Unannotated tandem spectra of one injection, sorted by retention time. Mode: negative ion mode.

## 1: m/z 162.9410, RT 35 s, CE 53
mass/charge, Intensity
61.988, 999
69.936, 34
114.029, 34
132.060, 36
144.064, 36

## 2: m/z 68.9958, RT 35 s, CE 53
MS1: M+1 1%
mass/charge, Intensity
52.609, 976
57.748, 834
61.335, 999
65.970, 970

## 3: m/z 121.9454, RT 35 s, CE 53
mass/charge, Intensity
59.158, 37
61.988, 999
71.184, 31
77.706, 38
78.858, 31
91.993, 39
110.848, 32
118.472, 42

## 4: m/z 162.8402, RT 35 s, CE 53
mass/charge, Intensity
61.988, 999
65.637, 35
108.586, 42
111.921, 40
162.841, 168

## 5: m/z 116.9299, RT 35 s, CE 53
mass/charge, Intensity
70.991, 50
73.030, 335
99.927, 999
116.930, 485

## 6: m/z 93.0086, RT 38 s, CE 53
mass/charge, Intensity
64.007, 275
65.015, 999
79.887, 247
93.011, 666

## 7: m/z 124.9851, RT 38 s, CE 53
mass/charge, Intensity
61.988, 999
63.381, 39
83.729, 43
89.508, 44
96.961, 175
112.532, 48
116.442, 47
118.756, 50

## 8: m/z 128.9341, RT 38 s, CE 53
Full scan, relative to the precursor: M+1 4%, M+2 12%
mass/charge, Intensity
64.496, 169
84.944, 999
99.927, 198

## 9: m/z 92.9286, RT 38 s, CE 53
mass/charge, Intensity
64.007, 442
65.015, 986
92.929, 999

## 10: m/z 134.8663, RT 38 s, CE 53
mass/charge, Intensity
52.894, 65
65.015, 211
71.878, 79
92.026, 422
95.905, 72
99.927, 284
134.867, 999

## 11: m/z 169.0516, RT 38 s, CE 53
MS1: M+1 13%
mass/charge, Intensity
83.015, 700
90.005, 521
91.990, 999
151.881, 559
153.124, 581
169.053, 978

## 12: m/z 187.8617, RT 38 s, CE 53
mass/charge, Intensity
61.988, 999
81.054, 92
85.872, 93
85.947, 97
91.992, 167
115.143, 110
138.878, 114
141.870, 398
159.880, 235

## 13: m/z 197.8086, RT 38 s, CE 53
mass/charge, Intensity
61.989, 459
91.989, 265
91.994, 270
99.103, 221
116.874, 231
120.983, 225
160.843, 495
162.840, 999
169.813, 272
182.038, 238
197.807, 272

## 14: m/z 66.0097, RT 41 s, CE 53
mass/charge, Intensity
50.040, 15
52.028, 16
58.314, 15
66.010, 999

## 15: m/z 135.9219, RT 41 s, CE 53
mass/charge, Intensity
61.988, 999
65.015, 134

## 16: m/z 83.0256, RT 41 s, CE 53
mass/charge, Intensity
55.536, 149
61.168, 156
81.268, 180
83.026, 999

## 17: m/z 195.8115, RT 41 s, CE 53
mass/charge, Intensity
59.672, 235
61.324, 179
63.729, 245
65.178, 238
87.775, 198
89.184, 197
116.548, 224
160.843, 999
182.375, 248
188.649, 294

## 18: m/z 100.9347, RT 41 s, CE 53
mass/charge, Intensity
91.989, 999
91.994, 750
94.397, 435

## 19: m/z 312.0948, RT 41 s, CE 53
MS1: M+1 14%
mass/charge, Intensity
51.898, 677
111.044, 869
174.182, 999
181.939, 854
286.913, 960

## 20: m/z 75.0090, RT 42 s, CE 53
mass/charge, Intensity
53.210, 490
64.136, 567
70.600, 511
75.009, 999

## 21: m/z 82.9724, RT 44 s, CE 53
mass/charge, Intensity
56.519, 742
65.916, 999
72.911, 805

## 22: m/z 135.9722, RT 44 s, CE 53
mass/charge, Intensity
61.988, 959
91.988, 625
91.993, 900
135.972, 999

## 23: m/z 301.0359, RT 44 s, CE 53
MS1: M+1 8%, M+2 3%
mass/charge, Intensity
62.971, 231
64.081, 141
76.971, 162
78.081, 168
78.966, 585
91.987, 319
91.993, 999
94.982, 158
96.978, 523
108.994, 357
120.099, 186
130.983, 278
134.994, 500
151.853, 195
209.010, 561
229.015, 374
268.893, 167
301.038, 346

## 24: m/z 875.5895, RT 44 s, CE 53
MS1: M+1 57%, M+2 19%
mass/charge, Intensity
79.958, 999
80.966, 232
91.991, 49
875.592, 96

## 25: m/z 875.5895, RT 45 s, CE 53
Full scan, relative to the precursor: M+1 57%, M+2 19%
mass/charge, Intensity
79.958, 999
80.966, 229

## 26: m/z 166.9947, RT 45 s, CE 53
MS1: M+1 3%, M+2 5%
mass/charge, Intensity
50.227, 316
55.270, 318
61.588, 334
67.350, 363
68.996, 999
76.690, 350
91.993, 651
104.437, 345
107.878, 338
151.755, 344

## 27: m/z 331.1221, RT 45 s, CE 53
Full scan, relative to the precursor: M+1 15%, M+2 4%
mass/charge, Intensity
70.104, 65
79.958, 450
91.992, 165
95.953, 193
96.961, 999
106.032, 68
114.129, 81
114.137, 96

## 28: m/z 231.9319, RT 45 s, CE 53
mass/charge, Intensity
58.666, 836
81.724, 925
98.347, 851
99.114, 999
99.928, 979
138.419, 920
181.161, 837
199.391, 917

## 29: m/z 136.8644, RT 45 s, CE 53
mass/charge, Intensity
91.992, 519
99.927, 586
135.106, 551
136.864, 999

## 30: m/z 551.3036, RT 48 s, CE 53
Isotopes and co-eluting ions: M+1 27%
mass/charge, Intensity
71.014, 34
79.958, 218
81.954, 31
91.988, 47
91.993, 73
96.961, 999
224.006, 38
551.308, 120

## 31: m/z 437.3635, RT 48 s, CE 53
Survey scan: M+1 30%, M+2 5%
mass/charge, Intensity
65.069, 608
91.993, 999
102.882, 664
163.087, 656
173.139, 598
372.978, 666

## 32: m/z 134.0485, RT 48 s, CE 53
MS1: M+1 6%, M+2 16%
mass/charge, Intensity
91.992, 999
105.859, 247
106.967, 326
134.048, 512

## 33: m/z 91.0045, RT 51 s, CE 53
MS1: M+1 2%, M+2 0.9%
mass/charge, Intensity
63.245, 839
71.988, 999
85.382, 875

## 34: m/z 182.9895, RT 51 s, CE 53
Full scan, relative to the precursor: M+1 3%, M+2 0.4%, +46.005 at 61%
mass/charge, Intensity
68.996, 999
112.987, 253

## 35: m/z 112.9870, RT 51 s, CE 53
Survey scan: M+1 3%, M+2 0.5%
mass/charge, Intensity
68.996, 999
91.993, 25
112.987, 40

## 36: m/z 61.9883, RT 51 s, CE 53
mass/charge, Intensity
61.988, 999

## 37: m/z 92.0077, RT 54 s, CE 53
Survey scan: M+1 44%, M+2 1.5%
mass/charge, Intensity
54.962, 842
60.380, 803
64.626, 999
80.028, 847

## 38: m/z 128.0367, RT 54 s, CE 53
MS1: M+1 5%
mass/charge, Intensity
71.902, 241
91.988, 449
91.993, 426
100.006, 219
102.895, 282
106.982, 248
118.920, 274
128.037, 999

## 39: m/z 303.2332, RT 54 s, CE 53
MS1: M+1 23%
mass/charge, Intensity
50.442, 143
52.731, 162
55.177, 146
62.572, 151
62.723, 181
67.849, 170
91.990, 422
117.495, 219
127.712, 201
130.636, 182
158.604, 177
179.864, 168
303.231, 999

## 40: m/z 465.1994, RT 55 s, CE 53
mass/charge, Intensity
79.958, 170
96.961, 999

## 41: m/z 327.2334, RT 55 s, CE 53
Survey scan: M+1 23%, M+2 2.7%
mass/charge, Intensity
91.991, 999
148.102, 330
149.855, 369
189.188, 323
290.782, 330

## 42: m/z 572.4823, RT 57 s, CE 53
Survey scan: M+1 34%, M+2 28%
mass/charge, Intensity
55.069, 40
61.988, 57
79.958, 182
91.988, 107
91.994, 82
126.055, 39
246.944, 48
304.727, 71
332.771, 49
572.484, 999

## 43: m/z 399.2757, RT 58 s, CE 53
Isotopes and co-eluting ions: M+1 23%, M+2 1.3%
mass/charge, Intensity
79.958, 999
91.988, 362
91.993, 685
111.920, 360
138.942, 310
154.990, 424
227.085, 333

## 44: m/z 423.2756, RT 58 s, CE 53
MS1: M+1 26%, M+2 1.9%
mass/charge, Intensity
65.014, 429
79.958, 663
81.981, 577
91.989, 627
96.961, 999
128.065, 520
167.046, 463
404.063, 502

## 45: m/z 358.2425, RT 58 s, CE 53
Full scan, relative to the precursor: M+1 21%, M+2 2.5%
mass/charge, Intensity
83.099, 400
91.990, 999
91.995, 505
120.098, 486
147.881, 410
211.897, 496
280.268, 617
304.752, 438

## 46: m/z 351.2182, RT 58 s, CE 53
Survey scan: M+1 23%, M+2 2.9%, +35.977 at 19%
mass/charge, Intensity
64.936, 435
91.988, 646
91.993, 975
103.063, 421
104.944, 480
115.050, 444
116.864, 493
122.955, 463
124.070, 485
169.122, 500
169.157, 482
333.207, 999

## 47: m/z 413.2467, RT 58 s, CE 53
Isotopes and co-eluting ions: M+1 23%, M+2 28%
mass/charge, Intensity
60.036, 234
67.690, 220
91.992, 999
116.554, 239
197.284, 246
300.493, 271
318.072, 296

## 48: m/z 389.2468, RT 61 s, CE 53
mass/charge, Intensity
79.958, 999
91.993, 547
124.009, 292
125.013, 124
153.951, 145
339.000, 154

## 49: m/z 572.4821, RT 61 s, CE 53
mass/charge, Intensity
91.993, 999
116.957, 413
117.064, 469
315.985, 498
550.484, 490

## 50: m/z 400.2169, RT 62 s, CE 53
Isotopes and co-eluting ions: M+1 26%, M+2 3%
mass/charge, Intensity
79.958, 999
80.966, 56
91.990, 30
93.974, 20
106.982, 45
124.009, 595
288.859, 24
400.218, 157

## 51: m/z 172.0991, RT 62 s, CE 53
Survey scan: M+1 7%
mass/charge, Intensity
74.025, 682
91.992, 999
130.089, 974
172.100, 430

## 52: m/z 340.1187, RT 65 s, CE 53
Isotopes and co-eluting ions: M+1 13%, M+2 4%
mass/charge, Intensity
61.988, 999
123.971, 21

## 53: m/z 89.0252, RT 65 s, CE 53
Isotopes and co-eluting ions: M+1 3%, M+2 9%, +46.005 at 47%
mass/charge, Intensity
58.047, 87
62.398, 81
63.226, 89
71.230, 80
89.025, 999

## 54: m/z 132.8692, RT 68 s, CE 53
mass/charge, Intensity
52.049, 114
64.041, 112
91.989, 522
132.869, 999

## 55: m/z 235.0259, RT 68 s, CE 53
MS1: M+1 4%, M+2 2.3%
mass/charge, Intensity
51.125, 228
60.724, 191
66.505, 292
66.768, 214
68.619, 224
80.966, 230
91.992, 999
92.131, 208
105.219, 223
114.621, 240
123.646, 227
138.802, 271
203.276, 196
225.360, 318

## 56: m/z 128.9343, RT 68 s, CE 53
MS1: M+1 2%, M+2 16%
mass/charge, Intensity
70.082, 209
84.944, 999
91.990, 533
101.126, 184

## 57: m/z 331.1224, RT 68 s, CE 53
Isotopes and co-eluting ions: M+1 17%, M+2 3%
mass/charge, Intensity
60.005, 100
79.958, 434
95.953, 233
96.961, 999
302.801, 145
313.233, 98
331.125, 206

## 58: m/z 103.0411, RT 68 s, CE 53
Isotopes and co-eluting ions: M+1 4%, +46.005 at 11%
mass/charge, Intensity
59.014, 999
61.988, 232
73.030, 267
103.041, 191

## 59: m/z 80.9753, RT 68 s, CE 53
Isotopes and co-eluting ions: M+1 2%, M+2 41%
mass/charge, Intensity
52.449, 999

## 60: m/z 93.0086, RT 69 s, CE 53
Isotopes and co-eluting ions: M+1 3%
mass/charge, Intensity
50.978, 999
51.606, 909
57.915, 741
61.062, 774
73.118, 745

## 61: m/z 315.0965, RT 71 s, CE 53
mass/charge, Intensity
66.996, 74
79.958, 715
95.953, 999
96.961, 340
112.067, 78
148.055, 142

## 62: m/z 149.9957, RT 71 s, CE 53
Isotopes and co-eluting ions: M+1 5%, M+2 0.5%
mass/charge, Intensity
50.082, 859
55.245, 818
55.396, 794
57.419, 999
60.508, 921
80.528, 945
83.421, 835
101.898, 991
103.741, 912
121.945, 966

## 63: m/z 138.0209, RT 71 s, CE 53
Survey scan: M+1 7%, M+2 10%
mass/charge, Intensity
71.808, 229
75.721, 207
91.992, 333
108.023, 999
123.308, 297
133.471, 259
138.021, 862

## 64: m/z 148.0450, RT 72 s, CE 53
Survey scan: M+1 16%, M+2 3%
mass/charge, Intensity
57.976, 999
60.890, 238
60.932, 233
91.991, 777
142.940, 303

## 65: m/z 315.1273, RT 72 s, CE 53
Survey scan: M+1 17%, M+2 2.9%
mass/charge, Intensity
61.933, 68
77.067, 75
79.958, 843
91.992, 205
95.953, 999
96.961, 452
148.055, 128
315.129, 161

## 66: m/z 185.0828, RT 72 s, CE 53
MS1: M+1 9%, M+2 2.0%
mass/charge, Intensity
50.959, 470
90.066, 639
91.992, 999
103.002, 700
124.950, 608
137.924, 642

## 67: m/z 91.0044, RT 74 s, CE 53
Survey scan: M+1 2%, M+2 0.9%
mass/charge, Intensity
53.425, 788
61.606, 991
89.053, 999

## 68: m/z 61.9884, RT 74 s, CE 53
mass/charge, Intensity
61.988, 999

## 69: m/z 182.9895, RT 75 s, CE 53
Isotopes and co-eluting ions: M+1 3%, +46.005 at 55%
mass/charge, Intensity
68.996, 999
112.987, 281

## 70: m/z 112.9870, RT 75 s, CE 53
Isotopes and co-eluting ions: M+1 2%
mass/charge, Intensity
68.996, 999
112.987, 41

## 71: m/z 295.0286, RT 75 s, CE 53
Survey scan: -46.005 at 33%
mass/charge, Intensity
61.989, 202
74.992, 371
91.991, 196
93.003, 223
150.991, 593
152.970, 999
216.948, 159
266.128, 172

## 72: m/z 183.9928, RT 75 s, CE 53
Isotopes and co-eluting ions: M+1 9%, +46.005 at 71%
mass/charge, Intensity
68.996, 999
69.999, 535
91.988, 34
91.993, 46
100.125, 22
112.987, 127
113.990, 207
136.114, 23
162.797, 25

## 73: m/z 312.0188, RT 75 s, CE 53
mass/charge, Intensity
51.945, 57
52.023, 54
61.988, 999
91.991, 166
252.255, 75

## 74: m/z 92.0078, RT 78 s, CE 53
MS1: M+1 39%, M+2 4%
mass/charge, Intensity
55.361, 904
56.952, 760
66.676, 999
68.088, 929
71.549, 988
84.723, 937

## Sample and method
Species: Mus musculus
Instrument: Thermo Q Exactive Orbitrap
Sample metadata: time: 4 h after injection; treatment: intracerebroventricular leptin; material: duodenum intestinal content; dose: 3 µg per mouse; treatment group: Leptin; sample source: Intestinal content
Title: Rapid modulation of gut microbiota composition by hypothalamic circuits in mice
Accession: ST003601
